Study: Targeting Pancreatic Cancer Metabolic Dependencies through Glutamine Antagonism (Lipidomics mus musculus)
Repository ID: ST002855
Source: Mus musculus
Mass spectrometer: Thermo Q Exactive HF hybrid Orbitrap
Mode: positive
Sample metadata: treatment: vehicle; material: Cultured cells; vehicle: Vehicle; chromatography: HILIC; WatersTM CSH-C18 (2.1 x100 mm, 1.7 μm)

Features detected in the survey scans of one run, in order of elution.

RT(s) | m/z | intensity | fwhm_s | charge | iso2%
706 | 845.6074 | 2.2e4 | 9 | 1 | -
706 | 737.6405 | 2.0e4 | 8 | - | -
707 | 702.5443 | 2.6e4 | 9 | 1 | -
707 | 804.5906 | 2.3e4 | 9 | 1 | -
707 | 832.5083 | 1.6e4 | 21 | - | -
707 | 361.2345 | 1.5e4 | 49 | - | -
708 | 788.5433 | 8.9e4 | 17 | 1 | 11
710 | 674.5123 | 2.4e4 | 14 | - | -
711 | 712.5258 | 5.1e4 | 10 | 1 | -
711 | 899.6003 | 1.7e4 | 8 | - | -
712 | 700.5252 | 3.1e4 | 10 | 1 | -
712 | 885.5463 | 2.9e4 | 17 | - | -
713 | 729.5916 | 6.1e4 | 10 | 1 | -
713 | 613.5552 | 3.5e4 | 12 | 1 | -
713 | 895.5676 | 3.4e4 | 10 | 1 | -
713 | 853.5059 | 3.0e4 | 15 | - | -
713 | 890.6115 | 2.2e4 | 12 | - | -
713 | 751.5729 | 2.1e4 | 8 | - | -
713 | 917.5493 | 1.6e4 | 9 | - | -
713 | 732.9113 | 1.5e4 | 4 | - | -
715 | 873.5848 | 5.7e4 | 13 | 1 | -
715 | 788.5575 | 4.2e4 | 5 | - | -
715 | 505.4491 | 2.5e4 | 79 | - | -
715 | 732.2058 | 2.3e4 | 13 | - | -
715 | 912.5244 | 2.2e4 | 13 | - | -
715 | 814.5599 | 1.9e4 | 9 | - | -
715 | 981.4445 | 1.8e4 | 15 | - | -
715 | 661.5294 | 1.4e4 | 8 | - | -
716 | 770.5686 | 4.9e4 | 17 | - | -
716 | 867.9905 | 1.9e4 | 13 | 2 | -
716 | 982.4482 | 1.9e4 | 13 | - | -
716 | 921.5163 | 1.7e4 | 15 | - | -
716 | 822.9955 | 1.6e4 | 10 | - | -
717 | 770.5091 | 1.9e5 | 10 | 1 | 15
717 | 755.0370 | 1.6e5 | 9 | 1 | -
717 | 874.4843 | 1.1e5 | 13 | 1 | 12
717 | 1486.0813 | 6.4e4 | 6 | 1 | 39
717 | 743.5438 | 5.5e4 | 9 | 2 | -
717 | 924.4910 | 3.7e4 | 12 | 1 | -
717 | 1120.3087 | 3.6e4 | 8 | 2 | -
717 | 855.4867 | 3.1e4 | 12 | 1 | -
717 | 896.4662 | 2.7e4 | 12 | - | -
717 | 815.0113 | 2.5e4 | 10 | - | -
717 | 385.7535 | 2.3e4 | 9 | - | -
717 | 918.5427 | 2.1e4 | 12 | 1 | -
717 | 732.1943 | 2.1e4 | 12 | 1 | -
717 | 794.5285 | 1.8e4 | 17 | 1 | -
717 | 1191.7764 | 1.5e4 | 8 | - | -
717 | 915.4991 | 1.4e4 | 13 | - | -
719 | 812.4938 | 1.7e5 | 12 | 1 | 35
719 | 836.5384 | 1.4e5 | 12 | 1 | 11
719 | 852.5023 | 7.4e4 | 13 | - | -
719 | 830.5214 | 5.6e4 | 12 | 1 | -
719 | 897.4710 | 4.5e4 | 13 | 1 | 42
719 | 825.5013 | 3.4e4 | 8 | 2 | -
719 | 724.5286 | 3.2e4 | 19 | 1 | -
719 | 732.9051 | 2.7e4 | 8 | 1 | -
719 | 1464.0983 | 2.1e4 | 8 | 1 | -
719 | 797.0251 | 2.1e4 | 6 | - | -
719 | 959.4639 | 1.9e4 | 15 | - | -
719 | 913.5285 | 1.8e4 | 8 | - | -
719 | 833.4949 | 1.7e4 | 12 | - | -
719 | 751.5276 | 1.6e4 | 9 | 2 | -
719 | 1180.7840 | 1.5e4 | 8 | - | -
719 | 794.0159 | 1.4e4 | 9 | - | -
720 | 771.5730 | 2.6e4 | 18 | - | -
720 | 731.5550 | 2.6e4 | 17 | - | -
720 | 894.4964 | 1.6e4 | 12 | - | -
720 | 922.5191 | 1.4e4 | 8 | - | -
721 | 739.5438 | 2.2e4 | 16 | - | -
722 | 578.9054 | 1.7e5 | 5 | - | -
722 | 554.9058 | 7.5e4 | 8 | - | -
722 | 553.8940 | 5.1e4 | 8 | - | -
722 | 619.9185 | 4.7e4 | 5 | - | -
722 | 576.9096 | 3.0e4 | 8 | - | -
722 | 640.6035 | 2.7e4 | 10 | 1 | -
724 | 536.1653 | 1.8e5 | 17 | 1 | 25
724 | 786.5043 | 2.1e4 | 9 | - | -
724 | 740.5225 | 2.0e4 | 15 | - | -
725 | 764.5224 | 8.5e4 | 9 | 1 | 16
725 | 738.5406 | 4.4e4 | 12 | - | -
725 | 447.3959 | 1.4e4 | 31 | - | -
727 | 814.5733 | 3.5e4 | 10 | 1 | -
727 | 750.5438 | 1.5e4 | 8 | - | -
729 | 911.5620 | 1.1e5 | 9 | 1 | 17
729 | 629.5506 | 9.9e4 | 9 | 1 | 10
729 | 933.5439 | 6.0e4 | 9 | 1 | 15
729 | 889.5801 | 5.9e4 | 9 | 1 | 21
729 | 492.4774 | 5.8e4 | 8 | 1 | -
729 | 568.5411 | 3.7e4 | 9 | 1 | -
729 | 930.6065 | 1.8e4 | 7 | - | -
729 | 895.5281 | 1.7e4 | 10 | - | -
729 | 927.5277 | 1.4e4 | 5 | - | -
730 | 804.5513 | 1.4e5 | 9 | 1 | 14
730 | 532.4700 | 6.9e4 | 9 | 1 | -
730 | 510.4881 | 4.9e4 | 9 | 1 | -
730 | 868.5908 | 3.8e4 | 10 | 1 | -
730 | 873.5464 | 3.3e4 | 8 | 1 | -
730 | 1018.5216 | 1.9e4 | 8 | - | -
731 | 591.5347 | 3.6e4 | 10 | 1 | -
731 | 889.5297 | 2.9e4 | 9 | 1 | -
731 | 746.5337 | 2.0e4 | 10 | 1 | -
731 | 851.5651 | 1.8e4 | 9 | - | -
735 | 722.5123 | 1.5e5 | 10 | 1 | 11
735 | 744.4941 | 3.8e4 | 9 | 1 | -
735 | 760.2005 | 3.5e4 | 10 | - | -
735 | 761.2015 | 3.2e4 | 12 | 1 | 33
735 | 845.5514 | 2.1e4 | 8 | - | -
735 | 766.4747 | 2.1e4 | 8 | - | -
735 | 702.5427 | 1.7e4 | 12 | - | -
736 | 563.5398 | 2.3e4 | 10 | - | -
736 | 866.6268 | 2.0e4 | 8 | - | -
736 | 801.2270 | 1.5e4 | 6 | - | -
738 | 742.5751 | 1.1e5 | 21 | 1 | 13
738 | 726.5412 | 5.5e4 | 10 | 1 | -
738 | 823.5697 | 4.3e4 | 10 | 1 | -
738 | 790.6063 | 2.7e4 | 9 | 1 | -
738 | 758.9412 | 2.1e4 | 9 | 1 | -
738 | 835.5044 | 1.5e4 | 13 | - | -
739 | 796.5247 | 1.6e5 | 9 | 1 | -
739 | 838.5097 | 1.1e5 | 12 | - | -
739 | 900.5002 | 9.9e4 | 10 | 1 | 19
739 | 862.5545 | 9.5e4 | 10 | 1 | -
739 | 788.5767 | 7.8e4 | 9 | 1 | -
739 | 856.5373 | 5.6e4 | 10 | 1 | -
739 | 923.4869 | 4.8e4 | 14 | - | -
739 | 1538.1127 | 4.2e4 | 5 | 1 | -
739 | 881.5014 | 3.3e4 | 8 | - | -
739 | 767.5430 | 2.9e4 | 18 | 2 | -
739 | 851.5168 | 2.9e4 | 7 | 2 | -
739 | 810.5249 | 2.8e4 | 10 | 1 | -
739 | 859.5108 | 2.6e4 | 7 | - | -
739 | 1159.8332 | 2.6e4 | 5 | 2 | -
739 | 666.5073 | 2.5e4 | 14 | 1 | -
739 | 894.0059 | 2.1e4 | 8 | 2 | -
739 | 944.5569 | 1.9e4 | 12 | 1 | -
739 | 359.2401 | 1.6e4 | 124 | - | -
739 | 806.0606 | 1.4e4 | 8 | - | -
740 | 781.0525 | 1.3e5 | 8 | 1 | -
740 | 788.5435 | 1.2e5 | 9 | 1 | -
740 | 878.5183 | 6.3e4 | 10 | 1 | -
740 | 769.5593 | 3.3e4 | 8 | 2 | -
740 | 740.5595 | 3.0e4 | 10 | 1 | -
740 | 922.4820 | 2.4e4 | 9 | - | -
740 | 758.1915 | 2.2e4 | 9 | - | -
740 | 841.5108 | 2.0e4 | 12 | - | -
740 | 938.5401 | 1.9e4 | 12 | 1 | -
740 | 925.4894 | 1.8e4 | 10 | - | -
740 | 896.4684 | 1.8e4 | 13 | - | -
740 | 985.4802 | 1.7e4 | 18 | - | -
740 | 1007.4606 | 1.5e4 | 19 | 1 | -
740 | 839.0114 | 1.5e4 | 12 | - | -
740 | 595.9312 | 1.5e4 | 9 | - | -
740 | 846.5392 | 1.5e4 | 6 | - | -
742 | 950.5067 | 3.3e4 | 12 | 1 | 30
742 | 757.5710 | 2.4e4 | 15 | - | -
743 | 880.5908 | 4.3e4 | 10 | 1 | -
743 | 603.5348 | 3.2e4 | 10 | 1 | -
743 | 885.5456 | 2.6e4 | 6 | 1 | -
743 | 864.5629 | 1.6e4 | 13 | - | -
744 | 790.5374 | 1.4e5 | 16 | 1 | 17
744 | 714.5437 | 3.7e4 | 8 | 1 | -
744 | 812.5196 | 3.4e4 | 9 | 1 | -
744 | 834.5015 | 2.0e4 | 9 | - | -
744 | 907.5282 | 1.9e4 | 6 | - | -
744 | 553.8943 | 1.5e4 | 12 | - | -
746 | 736.5271 | 2.7e4 | 8 | 1 | -
747 | 754.5749 | 6.7e4 | 9 | 1 | -
748 | 768.5905 | 2.7e4 | 10 | 1 | -
748 | 866.6118 | 1.9e4 | 17 | 1 | -
749 | 830.5670 | 1.1e5 | 20 | 1 | 16
749 | 589.5554 | 4.2e4 | 17 | 1 | -
749 | 740.5227 | 3.8e4 | 12 | 1 | -
749 | 915.5446 | 2.6e4 | 10 | 1 | -
749 | 893.5490 | 2.2e4 | 14 | 1 | -
751 | 776.5435 | 1.1e5 | 10 | 1 | 11
751 | 849.5852 | 9.2e4 | 14 | 1 | 14
751 | 814.5592 | 8.6e4 | 10 | 1 | 14
751 | 792.6113 | 7.8e4 | 12 | 1 | 12
751 | 871.5669 | 4.6e4 | 14 | 1 | -
751 | 836.5403 | 4.6e4 | 12 | 1 | -
751 | 820.5082 | 1.6e4 | 9 | 1 | -
751 | 813.4981 | 1.4e4 | 9 | - | -
752 | 798.5258 | 2.8e4 | 13 | 1 | -
752 | 852.5030 | 1.9e4 | 10 | - | -
753 | 730.5748 | 1.4e5 | 10 | 1 | -
753 | 873.5856 | 7.9e4 | 10 | 1 | 14
753 | 890.6119 | 3.2e4 | 9 | 1 | -
753 | 717.5906 | 3.0e4 | 13 | 1 | -
753 | 917.5493 | 2.7e4 | 8 | 1 | -
753 | 752.5569 | 2.0e4 | 9 | 1 | -
755 | 895.5681 | 4.9e4 | 9 | 1 | -
755 | 613.5558 | 4.0e4 | 9 | 1 | -
755 | 748.5279 | 3.6e4 | 17 | 1 | -
755 | 351.2504 | 2.5e4 | 39 | - | -
755 | 897.5284 | 1.7e4 | 12 | - | -
755 | 741.0539 | 1.7e4 | 6 | - | -
756 | 847.5213 | 4.8e4 | 10 | 1 | -
756 | 728.0744 | 2.6e4 | 8 | - | -
756 | 799.0393 | 1.5e4 | 5 | - | -
